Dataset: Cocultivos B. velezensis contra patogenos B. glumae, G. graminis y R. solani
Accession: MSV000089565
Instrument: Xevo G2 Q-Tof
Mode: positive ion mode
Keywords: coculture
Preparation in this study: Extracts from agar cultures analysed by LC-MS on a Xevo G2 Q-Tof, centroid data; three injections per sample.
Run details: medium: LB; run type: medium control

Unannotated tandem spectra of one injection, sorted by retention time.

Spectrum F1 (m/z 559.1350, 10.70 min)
           m/z    intensidade
      174.1310              2
      199.1380              1
      214.1641              2
      357.2392              1
      387.2817              8
      388.2838              2
      559.1360            100

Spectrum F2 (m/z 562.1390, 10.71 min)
           m/z    intensidade
      124.1248              2
      174.1312             10
      175.1101              5
      199.1373              2
      201.1420              4
      203.1140              3
      212.1650              5
      214.1638              7
      215.1633              7
      233.1261              3
      234.0560              2
      348.2431              4
      355.2661              7
      366.7090              6
      372.2505              3
      373.2529              6
      387.2840             25
      388.2834             26
      389.2945              3
      489.5229              2
      496.1020              3
      562.1373            100

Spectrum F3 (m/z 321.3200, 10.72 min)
           m/z    intensidade
       81.0720             19
       83.0907              9
       93.0728             14
       95.0893             19
       97.1037             13
      119.0871             32
      121.1067             14
      123.1165             11
      135.1204             21
      155.0839             15
      159.0936              9
      172.1176             11
      205.0131             11
      207.0279             29
      240.9502              8
      248.9943            100
      250.9816             14
      265.0212             25
      265.0370             29
      266.0278             19
      281.0510             19
      282.2217             23

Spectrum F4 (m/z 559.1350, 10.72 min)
           m/z    intensidade
      174.1322              5
      199.1350              2
      214.1625              4
      217.0486              1
      358.2462              1
      371.2462              1
      387.2827             25
      388.2888              7
      389.2872              1
      522.1909              1
      559.1364            100

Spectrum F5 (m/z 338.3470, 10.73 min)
           m/z    intensidade
       67.0558             13
       69.0724             56
       77.0415             15
       79.0570             51
       81.0719             77
       83.0517             11
       83.0882             91
       86.0629             19
       91.0572             23
       93.0717             78
       95.0883            100
       97.0678             46
       97.1039             87
      100.0773             23
      107.0877             43
      109.1045             34
      111.0844             38
      114.0931             24
      121.1033             43
      125.1001             16
      135.1201             33
      149.1354             26

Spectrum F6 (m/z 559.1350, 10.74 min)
           m/z    intensidade
      214.1620              6
      215.1643              2
      371.2501              4
      372.2574              4
      387.2790             49
      388.2855              8
      559.1367            100

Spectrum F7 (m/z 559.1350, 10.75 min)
           m/z    intensidade
      174.1353              5
      199.1380              2
      214.1652             10
      371.2427              4
      387.2839             48
      388.2881             13
      559.1374            100

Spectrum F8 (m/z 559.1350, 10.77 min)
           m/z    intensidade
       67.0596              5
       79.0574              3
       89.0630              3
       95.0879              3
      143.0778              2
      172.1150              2
      173.1202              1
      184.1001              4
      199.1374              5
      214.1634              6
      242.2150              2
      276.2324              2
      315.1744              2
      357.2193              5
      367.8632              2
      387.2821             25
      388.2785             11
      389.0696              7
      415.1351              2
      481.8079              2
      518.1392              6
      559.1352            100

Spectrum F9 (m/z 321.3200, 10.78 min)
           m/z    intensidade
       67.0573             30
       69.0709             32
       69.0780              9
       77.0411             26
       79.0577             32
       81.0724             71
       83.0890             31
       91.0578             23
       93.0726             45
       95.0878            100
       96.0971              9
       97.0669             10
       97.1027             21
      107.0882             18
      109.1047             33
      121.1006             17
      123.1187             10
      135.1206             17
      139.1178              7
      149.1347             17
      265.0224              7
      281.0584              9

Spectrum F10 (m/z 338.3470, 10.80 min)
           m/z    intensidade
       67.0566             22
       69.0723             57
       71.0886             14
       77.0407             22
       79.0562             54
       81.0718             71
       83.0514             15
       83.0877             73
       86.0636             15
       91.0564             34
       93.0715            100
       95.0872             81
       97.0673             46
       97.1032             67
      100.0772             14
      107.0876             79
      109.1034             40
      111.0829             29
      121.1030             50
      125.0979             14
      135.1188             45
      149.1354             14

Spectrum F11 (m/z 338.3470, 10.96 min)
           m/z    intensidade
       67.0565             19
       69.0731             43
       72.0883             13
       77.0423             34
       79.0555             48
       81.0724             69
       83.0878             87
       84.0902             14
       85.1043             15
       91.0568             40
       93.0721            100
       95.0876             84
       97.0668             41
       97.1032             77
      100.0788             32
      107.0885             46
      109.1041             38
      111.0835             44
      121.1038             21
      125.0979             17
      135.1196             41
      149.1357             19

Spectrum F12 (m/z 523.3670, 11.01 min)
           m/z    intensidade
       71.0900              8
       80.0564              4
       88.0147              6
       95.0880              6
      106.0515              5
      107.0897              6
      116.0562              7
      117.0740              4
      125.0988              4
      139.0743              4
      210.1139              4
      211.0978             32
      212.0972             23
      270.3198             10
      296.2742              4
      298.1541              4
      314.2845              4
      320.8169              4
      369.3377              4
      385.1708              4
      402.3231             14
      523.3615            100

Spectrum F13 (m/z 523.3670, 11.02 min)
           m/z    intensidade
       79.0577              4
       83.0939              4
      109.1063             11
      174.1365              8
      209.2118              5
      210.1063              9
      211.0944             15
      216.1420              5
      235.0916             10
      269.3153              5
      297.7849              4
      298.3466              7
      299.3511              5
      313.2869              6
      316.1733              6
      339.1581              4
      416.3452              4
      435.2081              8
      481.3348              4
      483.3392              4
      485.3494              7
      523.3634            100

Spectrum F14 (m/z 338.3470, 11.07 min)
           m/z    intensidade
       69.0729              6
       73.0504              6
       79.0558              5
       81.0733              8
       83.0879             10
       93.0717             10
       95.0888              8
       97.0671              8
       97.1043              7
      107.0875              7
      191.0044             12
      205.0195             12
      207.0341             23
      248.9918            100
      249.9947             27
      250.9875             17
      265.0235             85
      266.0222             18
      267.0180             10
      281.0549             70
      282.0551             17
      283.0560             13

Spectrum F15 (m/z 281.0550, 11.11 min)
           m/z    intensidade
       69.0734             28
       73.0702             12
       81.0720             25
       83.0890             36
       85.1034             13
       88.0781            100
       91.0600             15
       93.0740             13
       95.0898             16
      102.0940             50
      111.0798             25
      116.1130             12
      117.0714             33
      133.0193             12
      134.1012             18
      137.0456             15
      149.0421             15
      158.1002             14
      194.1427             15
      198.1210             24
      207.0357             14
      248.9863             37

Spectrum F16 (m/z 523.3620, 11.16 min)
           m/z    intensidade
       95.0927              5
       97.1031              4
      139.1416              3
      209.0368              3
      211.0929             14
      224.0932              3
      233.1422              3
      251.1698              3
      273.0460              3
      284.1455              4
      298.3475              6
      305.0687              3
      313.2689              4
      328.9734              5
      329.2072              6
      350.0944              4
      396.2815              5
      419.2169              5
      433.3502              3
      482.2971              3
      506.4142              4
      523.3657            100

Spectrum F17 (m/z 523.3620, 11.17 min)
           m/z    intensidade
       81.0738              2
       91.0579              2
      116.0830              4
      148.0276              3
      148.1076              2
      172.1064              2
      175.1408              2
      190.7748              3
      193.0704              5
      209.0348              2
      211.0962              6
      268.3041              4
      270.3134              6
      283.1690              3
      313.2792              8
      328.9681              4
      352.2681              6
      359.3752              2
      428.6954              3
      478.2799              3
      483.3167              3
      523.3657            100

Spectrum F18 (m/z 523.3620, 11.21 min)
           m/z    intensidade
       95.0888             12
      140.0726             31
      143.0873              9
      147.0717             13
      148.0690             16
      174.1359             20
      208.1447             18
      210.1651              9
      211.0970             10
      221.0881             13
      265.0153             15
      270.3193             10
      281.0632             19
      283.0753             14
      286.8413              8
      330.9626             11
      342.0269             17
      375.1782             14
      386.9545             15
      403.9902             15
      486.3494             10
      523.3602            100

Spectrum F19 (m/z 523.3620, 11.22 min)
           m/z    intensidade
       88.0788              6
       95.0879              8
      116.0751              8
      121.1053              5
      155.0173              9
      210.1834              7
      212.1472              6
      223.0796             13
      243.1241              5
      266.2597              6
      267.1295              9
      270.3192             11
      271.3085              8
      275.1718              6
      281.0567             12
      289.1840              6
      313.2849              9
      336.1563              5
      386.9606             11
      408.1231              7
      480.3008              5
      523.3604            100

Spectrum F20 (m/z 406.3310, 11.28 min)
           m/z    intensidade
      147.0678            100
      149.0466             14
      153.0211             18
      207.0348              8
      248.9937             31
      265.0229             28
      281.0551             27
      360.3330              8

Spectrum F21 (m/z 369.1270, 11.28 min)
           m/z    intensidade
       73.0498             26
       91.0531              5
      131.0363              9
      147.0675            100
      148.0697              7
      149.0482             20
      151.0457              5
      203.0062              5
      207.0340             12
      248.9911             27
      249.9897              5
      250.9751             20
      251.9681              9
      265.0257             29
      266.0237              7
      281.0569             21
      282.0568             14
      296.9271              6
      297.9238              6
      324.3273             15
      326.9698              5
      328.9687             12

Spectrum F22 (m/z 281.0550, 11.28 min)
           m/z    intensidade
       73.0511              9
       84.0805             27
      117.0575              7
      117.0759             12
      176.9879              9
      178.9736             17
      179.0048             14
      191.0032             21
      192.0076              7
      202.9982             10
      205.0184             49
      206.9968              7
      222.9373             12
      248.9902            100
      249.9863              7
      250.9699             37
      251.1074             28
      252.9538             12
      265.0234             27
      265.1325             17
      266.1284             10
      266.9963             12

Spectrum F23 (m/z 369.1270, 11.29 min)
           m/z    intensidade
       73.0487             23
       74.0500              5
      131.0364              5
      147.0679            100
      148.0717             13
      149.0460             23
      149.0714              7
      207.0347              5
      248.9910             42
      249.9930              9
      250.9711             24
      265.0215             34
      266.0127              5
      267.0026             21
      281.0520             18
      282.0564              5
      283.0554             11
      299.0602             10
      314.1708              6
      326.9702             10
      327.9665             11
      328.9727              9

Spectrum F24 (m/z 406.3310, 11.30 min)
           m/z    intensidade
       73.0478              7
      147.0687            100
      149.0478             25
      153.0187             68
      154.0214              6
      163.0470              6
      182.0928              5
      184.0726              9
      191.0069              8
      192.9891              4
      205.2268              8
      207.0405             13
      217.1345              4
      248.9909             32
      265.0212             23
      281.0580             44
      281.1049              7
      304.1637              5
      360.3273             18
      375.1907              6

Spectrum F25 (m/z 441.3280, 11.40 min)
           m/z    intensidade
       67.0566             14
       69.0721             22
       77.0397             11
       79.0566             20
       81.0724             56
       83.0883             36
       91.0570             13
       93.0726             54
       95.0879            100
       97.0651             11
       97.1038             31
      107.0876             31
      109.1035             42
      111.0822              6
      111.1196              6
      121.1035             44
      122.1065              8
      123.1202              9
      135.1201             38
      149.1355             17
      159.0680             12
      265.2518              9

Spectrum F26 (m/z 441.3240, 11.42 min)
           m/z    intensidade
       67.0569             17
       69.0724             18
       77.0411              8
       79.0571             33
       81.0725             58
       82.0739              6
       83.0880             47
       91.0572             17
       93.0721             49
       95.0878            100
       96.0913              9
       97.0668              9
       97.1029             27
      107.0874             29
      109.1033             37
      110.1067              6
      121.1040             47
      123.1198             14
      135.1188             39
      149.1374             14
      159.0651              9
      265.2574              7

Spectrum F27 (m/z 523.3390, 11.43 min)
           m/z    intensidade
      159.0676             11
      181.0497             10
      265.2551              9
      365.2680             26
      366.2720              6
      381.3017             45
      382.3055             12
      403.2842             35
      404.2877              9
      463.3052            100
      464.3082             29
      465.3116              5

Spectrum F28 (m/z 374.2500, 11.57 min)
           m/z    intensidade
       91.0568             49
      105.0727              8
      119.0879             32
      133.1033             10
      134.1085              4
      135.0835             13
      137.0989             33
      149.0969              5
      149.1358             10
      161.0984             12
      177.1301            100
      178.1341              8
      198.1291              5

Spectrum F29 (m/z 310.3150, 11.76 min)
           m/z    intensidade
       72.0461            100
       73.0516              6
      100.0801             10
      102.0906              5
      114.0934             19
      114.1086              5
      128.1087             11

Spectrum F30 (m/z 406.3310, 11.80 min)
           m/z    intensidade
       72.0505             45
       93.0728             48
       96.0868             59
       97.1069             45
      105.0743             79
      111.1223             53
      119.0001             60
      119.0829             48
      119.0922             69
      125.0093             45
      149.0586             93
      171.1138             59
      184.0747             60
      185.1115             60
      193.1408             47
      264.2718             53
      269.1882             57
      290.9962             53
      335.3475             98
      360.3264            100
      360.3480             72
      374.0612             50

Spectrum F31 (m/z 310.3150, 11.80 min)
           m/z    intensidade
       72.0463            100
       73.0526              8
      100.0793             15
      114.0926             17
      115.0949              6
      134.0457              9

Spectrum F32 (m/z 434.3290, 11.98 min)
           m/z    intensidade
      105.0357             16
      119.0884             15
      120.9787             28
      137.1525             14
      138.9842             41
      140.9886             41
      142.9803             22
      147.1141             14
      151.1504             15
      162.1331             37
      175.0264             27
      181.0537             15
      191.9848             15
      203.1785             17
      226.1907             23
      281.8669             23
      305.0835             28
      305.9747             26
      329.9605             17
      388.3168            100
      392.0885             96
      392.2722             14

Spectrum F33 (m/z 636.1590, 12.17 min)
           m/z    intensidade
      635.1533            100
      636.1536             58

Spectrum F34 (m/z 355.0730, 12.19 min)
           m/z    intensidade
       73.0496             53
       74.0503              6
       75.0296             10
       85.0490             11
       97.0465             25
       99.0660             19
      101.0445             11
      113.0783              6
      178.9507              4
      206.9959              6
      207.0325              5
      222.9361             10
      250.9688            100
      251.9728             18
      251.9868              4
      252.9591             15
      253.9637              8
      267.0031             55
      268.0057             15
      268.9989              7
      324.9891              6
      341.0107              4

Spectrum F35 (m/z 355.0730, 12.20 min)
           m/z    intensidade
       61.0115              5
       73.0496             55
       75.0293              6
       85.0496              7
       97.0511              9
       99.0659             19
      101.0424             11
      111.0665              5
      222.9359              7
      223.9507              5
      250.9728            100
      251.9706             22
      252.9508             13
      252.9766             11
      254.9409              7
      267.0030             58
      268.0026             15
      268.9934             10
      310.9672              7
      324.9932              7

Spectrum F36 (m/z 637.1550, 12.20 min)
           m/z    intensidade
      636.1529            100
      636.2276              1
      637.1503             62

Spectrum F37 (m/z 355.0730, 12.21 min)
           m/z    intensidade
       73.0493             65
       75.0301              7
       85.0491              9
       97.0490              6
       99.0659              8
      101.0424             16
      113.0826             10
      222.9382             14
      223.9373              4
      250.9707            100
      251.9715             23
      252.9515             21
      267.0034             89
      268.0010             20
      268.9987              7
      324.9899             13

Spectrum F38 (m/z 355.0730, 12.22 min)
           m/z    intensidade
       61.0140             11
       73.0493             79
       74.0481             14
       75.0296              5
       85.0495             12
       89.0442              5
       97.0489             12
       99.0645             21
      101.0467              4
      111.0668              6
      113.0821              8
      207.0033              9
      222.9399             13
      250.9702            100
      251.9708             16
      252.9519             12
      252.9734              9
      253.9663              4
      267.0018             69
      268.0038             12
      268.9944             18
      324.9908              8

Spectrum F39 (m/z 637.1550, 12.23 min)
           m/z    intensidade
      635.1445              1
      637.1517            100

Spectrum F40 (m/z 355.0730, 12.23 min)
           m/z    intensidade
       73.0492             99
       74.0511              9
       75.0283             22
       81.0690              8
       85.0479             21
       97.0491             33
       99.0643             49
      101.0410             27
      111.0621             14
      113.0824             30
      116.0543             14
      207.0394             18
      222.9386             16
      223.9297             18
      250.9716            100
      251.9715             22
      252.9484             22
      252.9759             20
      267.0016             90
      267.9991             24
      268.9975             10
      324.9775             10

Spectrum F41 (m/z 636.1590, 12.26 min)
           m/z    intensidade
      635.1531            100
      636.1531             53

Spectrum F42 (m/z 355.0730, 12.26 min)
           m/z    intensidade
       59.0334             11
       61.0122             15
       62.0128              9
       73.0493             28
       75.0266             23
       77.0037             12
       81.0761             11
       85.0489             58
       95.0338             16
       95.0848              8
       97.0487             46
       97.1031             14
       98.0495             10
       99.0655            100
      100.0628             20
      101.0461             47
      111.0659             29
      113.0794             22
      251.9750              9
      267.0026             20
      268.0033             12
      324.9887             14

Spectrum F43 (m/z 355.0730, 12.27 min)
           m/z    intensidade
       61.0130             38
       73.0501             16
       75.0290             32
       85.0419             15
       85.0496             42
       89.0471             10
       95.0887              7
       97.0485             59
       98.0504             11
       99.0356              7
       99.0444             11
       99.0654            100
      101.0419             18
      103.0627             16
      111.0652             12
      113.0393             12
      113.0819             13
      116.0588             19
      141.1136              9
      250.9725             45
      252.9524             18
      267.0077             19

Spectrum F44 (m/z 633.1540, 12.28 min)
           m/z    intensidade
      633.1508            100
      633.2180              1

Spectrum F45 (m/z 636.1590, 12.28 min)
           m/z    intensidade
      129.0488              1
      194.1488              1
      227.1516              1
      367.1321              1
      600.4232              1
      618.4207              1
      634.1435              1
      636.1539            100

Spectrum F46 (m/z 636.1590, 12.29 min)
           m/z    intensidade
       98.1075              1
      174.1346              2
      254.2840              2
      324.1924              2
      343.2199              1
      435.1949              2
      459.9900              1
      483.4361              2
      491.3316              1
      532.7543              2
      633.0370              1
      634.1548              1
      636.1529            100

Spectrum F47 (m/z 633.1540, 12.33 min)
           m/z    intensidade
      147.0744              2
      210.0375              1
      225.0633              1
      283.0438              1
      345.1265              1
      633.1553            100

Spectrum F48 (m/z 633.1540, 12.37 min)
           m/z    intensidade
       97.0669              1
      174.1192              1
      202.0439              1
      207.0342              1
      216.1944              1
      223.1739              1
      283.0480              1
      285.0556              1
      299.1749              1
      319.2359              1
      355.2431              1
      368.1159              1
      376.3196              1
      385.1789              1
      388.9312              1
      411.2432              2
      552.6819              1
      557.1578              1
      630.1329              1
      633.1550            100

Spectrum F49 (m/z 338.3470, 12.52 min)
           m/z    intensidade
       83.0895              6
       88.0786             12
       95.0867              4
       97.1023              5
      102.0935             14
      116.1094              4
      256.2672            100
      257.2695             13

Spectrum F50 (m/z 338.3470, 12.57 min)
           m/z    intensidade
       88.0776             12
      102.0940             10
      256.2673            100
      257.2713             15

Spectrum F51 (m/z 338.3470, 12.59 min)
           m/z    intensidade
       88.0781             11
      102.0941              7
      256.2669            100
      257.2703             13

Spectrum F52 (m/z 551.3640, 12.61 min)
           m/z    intensidade
       81.0730              7
       95.0888             14
      109.1047             17
      159.0651              8
      181.0499              9
      189.0971              8
      211.1024              8
      275.2719              7
      298.3502             23
      299.3531             12
      341.3075              6
      393.3030             17
      394.2996              6
      409.3317             33
      410.3414             13
      431.3168             28
      468.0266             22
      470.0439              5
      491.3379            100
      492.3433             25
      510.0540              5
      512.0480              6

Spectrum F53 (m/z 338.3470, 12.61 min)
           m/z    intensidade
       69.0742              8
       79.0568              6
       81.0723             10
       83.0882              9
       88.0799             10
       93.0724             10
       95.0871              9
       97.0643              8
       97.1041              8
      102.0970              4
      107.0880              6
      111.0813              6
      121.1029              7
      135.1212              5
      256.2673            100
      257.2714             17
      265.0271              4

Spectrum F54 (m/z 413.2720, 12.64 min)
           m/z    intensidade
       71.0885              8
       88.0257              9
       88.0780              6
      111.1165              7
      116.0555            100
      117.0630              7
      132.0875              7
      133.0122             16
      149.9747              9
      153.0569              8
      167.9950              8
      168.9948              9
      171.0161              7
      189.1640             10
      190.0163             10
      198.2169              7
      230.2514             10
      231.9795             22
      266.1282              7
      298.1786              7
      301.1463             30
      327.9808              7

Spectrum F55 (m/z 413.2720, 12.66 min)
           m/z    intensidade
       85.0512             11
       86.0532              7
       88.0286             10
       95.0884             11
      116.0545             30
      133.0119             38
      137.1351              7
      148.9971              7
      149.0491              6
      158.0958              8
      171.0105             21
      189.0181             83
      190.0522              6
      194.0976              8
      230.2497             23
      250.9665              6
      301.1433            100
      302.1508             12
      313.1953              7
      326.9702             29
      397.2727              7
      413.2671             39

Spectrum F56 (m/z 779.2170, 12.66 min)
           m/z    intensidade
       73.0506              1
      207.0360              1
      267.0004              1
      269.0056              1
      281.0371              1
      281.0564              1
      282.0561              1
      283.0573              1
      355.0760              1
      356.0728              1
      357.0751              1
      358.0753              1
      359.0546              1
      779.2137            100

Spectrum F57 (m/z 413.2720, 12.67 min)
           m/z    intensidade
      107.0914              9
      115.0047              6
      116.0518             20
      119.0869             13
      171.0095             33
      172.1209             14
      176.1057              9
      186.0123              7
      186.1309              6
      189.0193             87
      230.2561              6
      268.0096              7
      282.2757              6
      301.1437            100
      302.1494             13
      326.9627             37
      327.9697             18
      352.3204              6
      358.2679              5
      379.4182              8
      405.1635              6
      413.2719             64

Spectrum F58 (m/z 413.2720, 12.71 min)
           m/z    intensidade
       73.0467             18
       79.0573              9
       88.0258             20
      115.0606             13
      116.0550            100
      117.0550              8
      133.0133             11
      145.0691              8
      149.1398              9
      153.0579             20
      167.0935              8
      181.9838              7
      189.0220             32
      230.2683              9
      250.1317              8
      273.1226              9
      286.1208             10
      301.1497             29
      326.9650             59
      326.9832             18
      327.9698             11
      336.3376             13

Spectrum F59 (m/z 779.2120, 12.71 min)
           m/z    intensidade
      267.0006              1
      281.0569              1
      342.0250              1
      343.0146              1
      355.0805              1
      779.2116            100

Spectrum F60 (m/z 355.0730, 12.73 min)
           m/z    intensidade
       61.0123             30
       73.0484             66
       74.0531              8
       85.0486             18
       86.0564              8
       88.0181             13
       97.0505             25
       99.0636             38
      101.0458             49
      111.0663             17
      113.0815             26
      178.9633             10
      222.9366             15
      224.9206              9
      250.9707            100
      251.9673             16
      252.9758             25
      254.1000              9
      267.0025             84
      269.0058             11
      313.3257             19
      324.3441             11
